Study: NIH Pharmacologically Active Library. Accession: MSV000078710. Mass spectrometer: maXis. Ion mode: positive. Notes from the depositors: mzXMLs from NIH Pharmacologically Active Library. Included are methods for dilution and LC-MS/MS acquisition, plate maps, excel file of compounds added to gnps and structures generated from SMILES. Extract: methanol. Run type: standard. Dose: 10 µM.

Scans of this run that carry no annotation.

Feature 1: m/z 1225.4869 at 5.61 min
51.894 5
65.901 6
69.993 6
97.064 7
100.052 5
125.061 15
133.028 7
143.070 6
157.087 20
186.075 10
189.091 100
190.096 22
218.102 31
218.141 5
311.121 8
396.147 14
398.179 7
406.173 5
406.940 5
613.232 7
614.228 7
761.975 5

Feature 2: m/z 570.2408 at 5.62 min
105.066 8
133.027 30
134.034 9
147.036 9
180.985 7
183.144 8
189.091 100
189.134 8
190.094 15
191.090 7
198.998 7
213.842 9
228.227 8
261.015 8
264.904 7
269.139 7
276.827 7
299.989 7
335.214 7
336.666 7
379.220 7
425.197 7

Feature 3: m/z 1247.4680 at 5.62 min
130.064 40
240.081 39
311.118 35
321.157 38
325.139 33
331.113 45
396.145 39
408.299 37
418.126 100
419.129 43
420.143 38
438.222 41
543.127 34
575.164 47
579.324 36
613.239 37
635.239 38
636.224 39
815.795 42
828.641 37
970.743 40
1106.240 38

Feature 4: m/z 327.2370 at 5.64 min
58.908 46
96.092 42
117.068 44
121.103 43
123.079 100
130.077 44
131.082 46
133.102 44
137.095 77
143.085 40
147.121 44
159.117 43
169.097 63
171.117 45
172.879 46
173.132 66
178.102 50
187.111 56
195.117 41
199.156 40
276.953 42
284.212 55

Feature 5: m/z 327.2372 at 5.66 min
60.073 38
97.066 69
98.985 73
108.097 34
108.891 41
112.043 37
123.082 46
124.086 35
137.093 38
147.115 100
149.131 35
151.108 61
169.092 38
173.134 78
175.145 51
185.122 49
209.132 51
215.149 35
225.164 54
240.076 39
251.191 57
269.191 50

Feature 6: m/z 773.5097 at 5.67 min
83.980 18
95.084 20
97.913 17
100.133 20
123.082 45
124.880 18
169.133 19
197.133 18
211.155 19
228.028 18
266.202 18
267.217 23
285.215 46
286.221 26
287.235 20
297.086 20
327.231 59
338.952 20
385.227 27
387.251 100
388.256 39
549.672 20

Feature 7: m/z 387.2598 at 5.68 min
97.065 25
105.071 18
119.085 15
123.081 100
131.085 13
133.101 14
137.096 20
143.087 12
145.101 28
147.117 17
159.117 14
161.133 19
171.115 13
173.132 22
175.148 28
197.132 13
199.145 12
214.135 40
215.142 12
225.162 15
267.211 14
285.222 20

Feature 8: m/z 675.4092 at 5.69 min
83.916 10
125.055 8
141.895 9
214.993 9
228.097 8
228.263 8
233.092 19
233.151 8
255.135 8
267.098 8
286.176 9
287.207 11
288.980 8
289.153 100
290.159 8
291.161 8
394.957 8
405.275 9
406.238 8
413.260 9
464.121 8
540.023 13

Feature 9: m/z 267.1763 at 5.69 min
80.996 11
98.984 100
106.062 17
116.932 11
132.997 17
139.983 17
161.172 11
162.133 16
166.866 5
170.012 12
171.106 4
177.139 12
181.936 6
183.047 15
184.077 12
198.117 15
209.067 8
233.078 16

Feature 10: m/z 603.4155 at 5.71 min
83.896 19
140.962 19
156.952 16
224.132 16
225.929 20
243.894 23
246.915 15
248.920 19
261.182 16
264.114 19
271.249 15
275.854 18
277.138 16
327.191 23
330.338 25
334.879 17
356.889 19
374.210 17
396.489 23
516.168 21
571.846 16
603.412 100

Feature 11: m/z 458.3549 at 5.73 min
68.040 5
102.056 12
107.917 4
116.068 14
132.064 5
156.081 4
158.118 28
172.135 26
174.075 54
175.079 5
204.980 5
228.201 6
230.139 100
231.141 12
232.926 5
262.135 5
286.202 54
287.208 10
338.366 4
342.260 57
343.263 9
344.266 8

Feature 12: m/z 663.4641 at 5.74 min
133.027 26
147.115 22
266.838 27
314.031 26
327.074 36
375.266 22
383.137 66
383.784 27
384.137 25
385.134 26
390.292 22
432.822 22
437.922 28
439.204 33
441.196 22
473.888 27
495.263 100
496.272 44
498.266 23
551.326 27
551.405 29
552.338 52
